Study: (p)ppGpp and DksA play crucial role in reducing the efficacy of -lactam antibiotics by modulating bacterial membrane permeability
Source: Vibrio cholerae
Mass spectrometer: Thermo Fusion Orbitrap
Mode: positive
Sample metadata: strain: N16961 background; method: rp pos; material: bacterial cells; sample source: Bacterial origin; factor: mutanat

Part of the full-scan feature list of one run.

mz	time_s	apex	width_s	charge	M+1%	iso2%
153.052	322	1.6e4	12	-	-	-
370.136	322	1.5e4	11	-	-	-
120.981	322	1.5e4	202	-	-	-
418.735	322	1.0e4	7	-	-	-
151.075	322	8.1e3	43	-	-	-
375.224	322	6.0e3	7	-	-	-
306.243	322	4.7e3	21	-	-	-
211.133	322	4.6e3	27	-	-	-
389.240	323	1.2e4	7	-	-	-
176.074	323	9.7e3	7	-	-	-
181.084	323	8.2e3	43	-	-	-
195.099	323	5.3e3	12	-	-	-
227.938	323	5.0e3	48	-	-	-
154.956	323	4.9e3	9	-	-	-
112.076	323	4.4e3	32	-	-	-
358.197	325	2.8e4	7	-	-	-
167.107	325	1.7e4	75	-	-	-
141.091	325	1.7e4	83	-	-	-
169.086	325	8.2e3	62	-	-	-
203.164	325	8.1e3	303	-	-	-
229.180	325	6.9e3	245	-	-	-
131.070	325	6.2e3	174	-	-	-
164.980	325	5.1e3	21	-	-	-
241.954	325	4.8e3	23	-	-	-
215.201	325	4.6e3	28	-	-	-
221.190	327	1.3e4	456	-	-	-
345.043	327	1.0e4	23	-	-	-
135.023	327	9.2e3	273	-	-	-
152.969	327	5.8e3	76	-	-	-
173.080	327	5.5e3	41	-	-	-
88.991	327	5.3e3	21	-	-	-
359.211	327	5.2e3	25	-	-	-
390.112	327	5.1e3	14	-	-	-
158.081	327	4.3e3	14	-	-	-
371.229	329	1.0e4	9	-	-	-
460.240	329	9.0e3	11	-	-	-
163.112	329	7.3e3	142	-	-	-
229.216	329	4.8e3	39	-	-	-
750.210	331	3.1e4	7	-	-	-
562.272	331	2.7e4	7	-	-	-
261.131	332	4.1e4	7	-	-	-
239.149	332	3.6e4	7	-	-	-
227.079	332	2.8e4	7	-	-	-
227.175	332	2.5e4	5	-	-	-
364.154	332	1.1e4	9	-	-	-
256.176	332	9.6e3	7	-	-	-
129.066	332	5.6e3	30	-	-	-
81.053	334	5.7e3	41	-	-	-
197.115	334	5.7e3	37	-	-	-
212.053	334	3.8e3	16	-	-	-
350.509	336	4.2e4	5	-	-	-
525.260	336	3.2e4	7	-	-	-
297.133	336	2.6e4	7	-	-	-
348.177	336	2.0e4	7	-	-	-
330.202	336	2.0e4	7	-	-	-
318.166	336	2.0e4	9	-	-	-
168.008	336	6.1e3	160	-	-	-
163.148	336	5.6e3	25	-	-	-
187.097	336	5.1e3	130	-	-	-
136.076	336	4.1e3	21	-	-	-
474.292	338	1.3e4	11	-	-	-
217.107	338	1.1e4	50	-	-	-
185.081	338	8.5e3	25	-	-	-
149.081	338	8.4e3	25	-	-	-
231.043	339	3.1e4	9	-	-	-
253.025	339	8.4e3	7	-	-	-
136.105	339	6.0e3	128	-	-	-
313.214	339	5.8e3	52	-	-	-
222.149	339	5.3e3	12	-	-	-
218.183	339	5.3e3	21	-	-	-
133.960	339	4.2e3	23	-	-	-
196.004	341	2.3e4	14	-	-	-
332.182	341	2.2e4	9	-	-	-
281.113	341	2.1e4	7	-	-	-
171.063	341	1.7e4	23	-	-	-
376.172	341	1.2e4	9	-	-	-
256.093	341	9.9e3	9	-	-	-
173.154	341	4.4e3	21	-	-	-
792.081	343	1.3e4	9	-	-	-
149.997	343	1.1e4	179	-	-	-
405.235	343	5.4e3	16	-	-	-
594.158	343	4.0e3	20	-	-	-
351.628	345	3.6e4	5	-	-	-
198.985	345	2.6e4	215	-	-	-
390.187	345	1.1e4	7	-	-	-
165.091	347	1.6e4	16	-	-	-
172.141	347	6.9e3	53	-	-	-
181.002	347	6.2e3	126	-	-	-
267.232	347	4.6e3	23	-	-	-
417.235	348	4.2e4	9	-	-	-
378.169	348	2.0e4	5	-	-	-
183.102	348	1.0e4	20	-	-	-
280.994	348	8.7e3	200	-	-	-
164.980	348	6.1e3	25	-	-	-
316.212	350	2.8e4	7	-	-	-
255.268	350	4.8e3	51	-	-	-
216.129	350	4.2e3	12	-	-	-
343.708	352	3.7e4	7	-	-	-
148.976	352	3.0e4	12	-	-	-
474.256	352	2.1e4	9	-	-	-
460.240	352	1.8e4	7	-	-	-
173.117	352	1.3e4	512	-	-	-
434.780	352	9.1e3	7	-	-	-
218.220	352	5.2e3	18	-	-	-
257.136	352	5.2e3	12	-	-	-
172.977	352	4.8e3	18	-	-	-
263.139	354	3.5e4	7	-	-	-
165.091	354	2.1e4	12	-	-	-
286.176	354	1.2e4	9	-	-	-
130.159	354	1.2e4	37	-	-	-
241.954	354	5.4e3	35	-	-	-
139.050	354	5.0e3	50	-	-	-
100.084	354	4.5e3	16	-	-	-
171.065	354	3.4e3	23	-	-	-
394.197	355	2.9e4	7	-	-	-
114.055	355	1.0e4	512	-	-	-
203.016	355	7.9e3	190	-	-	-
141.066	355	5.3e3	48	-	-	-
224.067	355	4.6e3	16	-	-	-
167.068	355	4.4e3	25	-	-	-
167.013	357	3.6e4	236	-	-	-
139.075	357	2.5e4	117	-	-	-
180.102	357	1.5e4	5	-	-	-
360.213	357	1.0e4	7	-	-	-
116.017	357	6.1e3	34	-	-	-
248.967	357	5.9e3	128	-	-	-
165.139	357	5.8e3	12	-	-	-
173.080	357	5.6e3	16	-	-	-
256.079	357	5.1e3	53	-	-	-
243.232	357	4.9e3	34	-	-	-
115.038	357	4.8e3	21	-	-	-
195.099	357	4.2e3	16	-	-	-
138.055	359	1.6e4	30	-	-	-
431.250	359	1.5e4	9	-	-	-
421.322	359	9.0e3	232	-	-	-
211.206	359	6.1e3	37	-	-	-
136.076	359	4.1e3	11	-	-	-
217.107	361	7.6e3	23	-	-	-
208.178	361	6.4e3	69	-	-	-
394.347	361	6.2e3	23	-	-	-
153.007	361	5.3e3	9	-	-	-
143.997	361	5.3e3	41	-	-	-
197.117	361	4.9e3	16	-	-	-
183.102	362	1.1e4	34	-	-	-
330.202	362	1.1e4	7	-	-	-
91.039	362	9.5e3	243	-	-	-
129.055	362	8.3e3	25	-	-	-
225.185	362	7.2e3	254	-	-	-
159.113	362	5.1e3	16	-	-	-
149.096	362	4.6e3	12	-	-	-
521.136	362	3.7e3	16	-	-	-
509.236	364	2.4e4	5	-	-	-
374.229	364	8.2e3	9	-	-	-
117.102	364	5.1e3	32	-	-	-
165.091	366	1.7e4	9	-	-	-
165.164	366	4.8e3	57	-	-	-
121.008	368	3.2e4	266	-	-	-
261.145	368	2.4e4	11	-	-	-
243.134	368	1.4e4	9	-	-	-
164.980	368	6.4e3	7	-	-	-
129.066	368	5.9e3	18	-	-	-
128.107	368	5.4e3	108	-	-	-
302.144	368	5.1e3	11	-	-	-
113.019	368	5.0e3	50	-	-	-
448.576	370	1.1e4	20	3	94	-
235.246	370	7.3e3	131	-	-	-
112.076	370	5.6e3	101	-	-	-
326.208	370	5.3e3	7	-	-	-
206.067	370	4.3e3	46	-	-	-
388.836	371	2.6e4	14	3	65	-
179.143	371	8.3e3	294	-	-	-
226.159	371	5.8e3	112	-	-	-
137.059	371	5.1e3	16	-	-	-
158.081	371	4.2e3	34	-	-	-
359.229	373	3.2e4	5	-	-	-
137.030	373	6.5e3	87	-	-	-
85.029	373	5.0e3	25	-	-	-
211.133	373	4.9e3	50	-	-	-
104.071	373	4.7e3	23	-	-	-
207.211	373	4.6e3	23	-	-	-
338.689	375	2.1e4	7	-	-	-
215.089	375	1.3e4	11	-	-	-
225.148	375	4.6e3	28	-	-	-
373.038	377	2.8e4	9	-	-	-
368.082	377	1.1e4	9	-	-	-
313.214	377	7.5e3	34	-	-	-
115.038	377	5.0e3	21	-	-	-
218.183	377	4.5e3	59	-	-	-
152.017	377	4.4e3	27	-	-	-
173.154	377	4.1e3	21	-	-	-
272.230	377	3.8e3	28	-	-	-
477.146	378	3.1e4	305	-	-	-
148.976	378	2.9e4	14	-	-	-
417.235	378	2.9e4	7	-	-	-
366.202	378	1.4e4	7	-	-	-
169.086	378	9.3e3	14	-	-	-
154.956	378	6.6e3	80	-	-	-
163.148	378	6.4e3	74	-	-	-
203.128	378	6.3e3	66	-	-	-
179.107	378	3.7e3	9	-	-	-
181.049	378	3.4e3	18	-	-	-
153.034	380	2.5e4	247	-	-	-
255.172	380	1.0e4	231	-	-	-
195.123	380	8.6e3	14	-	-	-
129.055	380	6.2e3	28	-	-	-
201.112	380	5.8e3	98	-	-	-
153.052	380	4.5e3	14	-	-	-
250.201	380	3.9e3	23	-	-	-
429.234	382	4.4e4	9	-	-	-
447.209	382	3.3e4	7	-	-	-
507.212	382	2.8e4	7	-	-	-
519.139	382	1.4e4	464	-	-	-
455.407	382	8.2e3	193	-	-	-
271.171	382	7.5e3	11	-	-	-
150.006	382	6.0e3	130	-	-	-
151.975	382	5.8e3	122	-	-	-
161.096	382	5.4e3	96	-	-	-
164.136	382	5.1e3	12	-	-	-
234.946	382	4.6e3	32	-	-	-
115.038	384	5.2e3	27	-	-	-
383.168	384	4.6e3	23	-	-	-
123.044	384	4.4e3	25	-	-	-
285.279	384	3.9e3	21	-	-	-
365.229	386	1.7e4	7	-	-	-
171.102	386	1.0e4	250	-	-	-
241.205	386	7.3e3	66	-	-	-
238.079	386	6.6e3	169	-	-	-
196.003	386	6.6e3	69	-	-	-
172.141	386	5.7e3	25	-	-	-
450.217	387	4.5e4	7	-	-	-
359.229	387	1.5e4	11	-	-	-
410.192	387	9.3e3	7	-	-	-
137.059	387	5.6e3	12	-	-	-
299.079	387	5.3e3	32	-	-	-
316.223	389	2.4e4	9	-	-	-
543.794	389	1.0e4	7	-	-	-
142.086	389	4.8e3	21	-	-	-
209.115	389	4.4e3	9	-	-	-
514.221	391	1.9e4	7	-	-	-
169.086	391	1.5e4	30	-	-	-
273.095	391	1.5e4	7	-	-	-
399.260	391	1.4e4	5	-	-	-
191.068	391	7.0e3	23	-	-	-
207.159	391	6.7e3	85	-	-	-
187.071	391	6.0e3	48	-	-	-
250.103	391	5.3e3	34	-	-	-
169.047	391	5.2e3	23	-	-	-
257.211	391	5.0e3	7	-	-	-
181.084	391	4.9e3	28	-	-	-
332.280	391	4.8e3	66	-	-	-
253.180	391	4.5e3	21	-	-	-
165.091	393	1.5e4	25	-	-	-
300.690	393	6.3e3	9	-	-	-
313.199	393	5.5e3	11	-	-	-
223.096	393	4.6e3	18	-	-	-
168.980	393	4.6e3	55	-	-	-
265.216	394	5.8e3	18	-	-	-
428.382	394	5.1e3	23	-	-	-
158.126	394	4.1e3	9	-	-	-
251.237	394	3.9e3	18	-	-	-
360.213	396	4.2e4	7	-	-	-
452.230	396	2.7e4	7	-	-	-
377.142	396	1.4e4	5	-	-	-
159.138	396	5.9e3	21	-	-	-
345.213	398	2.2e4	7	-	-	-
416.895	398	1.4e4	7	-	-	-
116.107	398	7.4e3	119	-	-	-
243.232	398	5.0e3	28	-	-	-
302.144	398	5.0e3	30	-	-	-
148.976	400	2.5e4	9	-	-	-
129.054	400	5.6e3	28	-	-	-
178.964	400	5.3e3	28	-	-	-
356.070	400	5.3e3	34	-	-	-
387.260	401	1.5e4	12	-	-	-
621.842	401	1.3e4	7	-	-	-
227.164	401	6.6e3	135	-	-	-
125.133	401	5.2e3	55	-	-	-
165.139	401	4.7e3	20	-	-	-
332.218	403	4.3e4	9	-	-	-
474.256	403	2.2e4	7	-	-	-
183.063	403	7.7e3	16	-	-	-
203.107	403	5.4e3	11	-	-	-
205.086	405	1.4e4	202	-	-	-
223.206	405	1.4e4	518	-	-	-
237.185	405	5.5e3	66	-	-	-
119.070	405	4.5e3	21	-	-	-
95.061	405	4.4e3	25	-	-	-
364.187	407	2.1e4	12	-	-	-
143.070	407	1.9e4	39	-	-	-
165.052	407	8.1e3	28	-	-	-
191.143	407	4.9e3	20	-	-	-
136.000	407	4.3e3	16	-	-	-
745.386	409	2.8e4	5	-	-	-
171.099	409	2.1e4	14	-	-	-
288.192	409	1.6e4	11	-	-	-
394.347	409	7.1e3	99	-	-	-
209.079	409	6.6e3	25	-	-	-
299.126	409	6.6e3	174	-	-	-
104.071	409	4.9e3	43	-	-	-
206.067	409	4.1e3	11	-	-	-
401.276	410	1.3e4	7	-	-	-
171.102	410	1.0e4	28	-	-	-
394.234	410	1.0e4	5	-	-	-
520.139	410	5.8e3	83	-	-	-
108.081	410	5.5e3	39	-	-	-
285.279	410	4.8e3	23	-	-	-
144.102	410	4.7e3	51	-	-	-
125.060	412	1.9e4	142	-	-	-
167.068	412	9.3e3	41	-	-	-
160.097	412	5.9e3	76	-	-	-
139.050	412	5.6e3	59	-	-	-
211.133	412	5.0e3	21	-	-	-
141.066	412	4.9e3	55	-	-	-
173.985	412	4.9e3	23	-	-	-
181.029	414	2.1e4	213	-	-	-
157.086	414	1.2e4	298	-	-	-
214.090	414	7.4e3	316	-	-	-
284.929	414	6.1e3	67	-	-	-
242.220	414	5.9e3	32	-	-	-
179.104	414	5.6e3	87	-	-	-
143.997	414	5.4e3	35	-	-	-
143.082	414	5.4e3	112	-	-	-
129.066	414	5.1e3	16	-	-	-
153.052	414	4.9e3	14	-	-	-
236.209	414	4.6e3	32	-	-	-
445.244	416	4.0e4	5	-	-	-
528.303	416	2.9e4	7	-	-	-
129.054	416	7.8e3	35	-	-	-
165.127	416	5.9e3	51	-	-	-
152.969	416	5.8e3	20	-	-	-
249.185	416	5.1e3	18	-	-	-
235.190	416	5.1e3	48	-	-	-
495.245	417	1.9e4	11	-	-	-
195.063	417	9.6e3	20	-	-	-
157.026	417	7.5e3	11	-	-	-
280.097	417	6.2e3	53	-	-	-
256.079	417	6.0e3	46	-	-	-
257.211	417	5.5e3	34	-	-	-
239.076	417	4.9e3	11	-	-	-
134.038	417	4.8e3	11	-	-	-
148.976	419	2.6e4	34	-	-	-
135.044	419	1.6e4	20	-	-	-
488.272	419	1.0e4	11	-	-	-
173.081	419	9.3e3	76	-	-	-
126.055	419	5.2e3	51	-	-	-
248.967	419	4.2e3	21	-	-	-
72.045	421	1.1e4	300	-	-	-
158.081	421	3.9e3	14	-	-	-
563.607	423	4.5e4	7	-	-	-
245.186	423	4.1e4	7	-	-	-
237.079	423	3.2e4	333	-	-	-
159.065	423	6.4e3	27	-	-	-
158.126	423	5.9e3	12	-	-	-
237.185	423	5.1e3	7	-	-	-
594.158	423	5.0e3	32	-	-	-
250.103	423	4.8e3	23	-	-	-
141.055	423	4.1e3	14	-	-	-
394.198	425	1.5e4	9	-	-	-
479.143	425	8.6e3	231	-	-	-
289.162	426	4.1e4	5	-	-	-
209.115	426	1.9e4	12	-	-	-
165.091	426	1.4e4	25	-	-	-
151.075	426	7.3e3	35	-	-	-
153.053	426	5.2e3	9	-	-	-
267.232	426	5.1e3	21	-	-	-
110.060	426	4.3e3	16	-	-	-
173.154	426	4.3e3	21	-	-	-
399.128	428	4.2e4	5	-	-	-
342.239	428	1.3e4	14	-	-	-
520.139	428	5.6e3	16	-	-	-
153.007	428	5.2e3	69	-	-	-
165.164	428	5.1e3	11	-	-	-
362.241	430	4.2e4	7	-	-	-
127.075	430	3.5e4	55	-	-	-
543.314	430	1.5e4	7	-	-	-
131.961	430	6.7e3	90	-	-	-
137.060	430	6.7e3	53	-	-	-
171.102	432	1.1e4	16	-	-	-
417.234	432	9.3e3	18	-	-	-
175.985	432	4.7e3	35	-	-	-
206.067	432	4.3e3	9	-	-	-
236.678	433	4.3e4	7	-	-	-
169.122	433	1.7e4	420	-	-	-
574.295	433	1.3e4	7	-	-	-
253.253	433	7.0e3	209	-	-	-
172.141	433	5.9e3	44	-	-	-
146.081	433	5.3e3	69	-	-	-
235.094	435	9.8e3	16	-	-	-
243.196	435	6.2e3	105	-	-	-
162.974	435	4.8e3	14	-	-	-
279.170	437	3.5e4	9	-	-	-
399.260	437	6.5e3	18	-	-	-
226.159	437	5.2e3	9	-	-	-
528.303	439	3.6e4	11	-	-	-
413.276	439	9.5e3	14	-	-	-
151.975	439	5.7e3	30	-	-	-
237.185	439	5.4e3	35	-	-	-
211.206	439	5.1e3	80	-	-	-
380.182	441	4.0e4	7	-	-	-
590.268	441	3.7e4	5	-	-	-
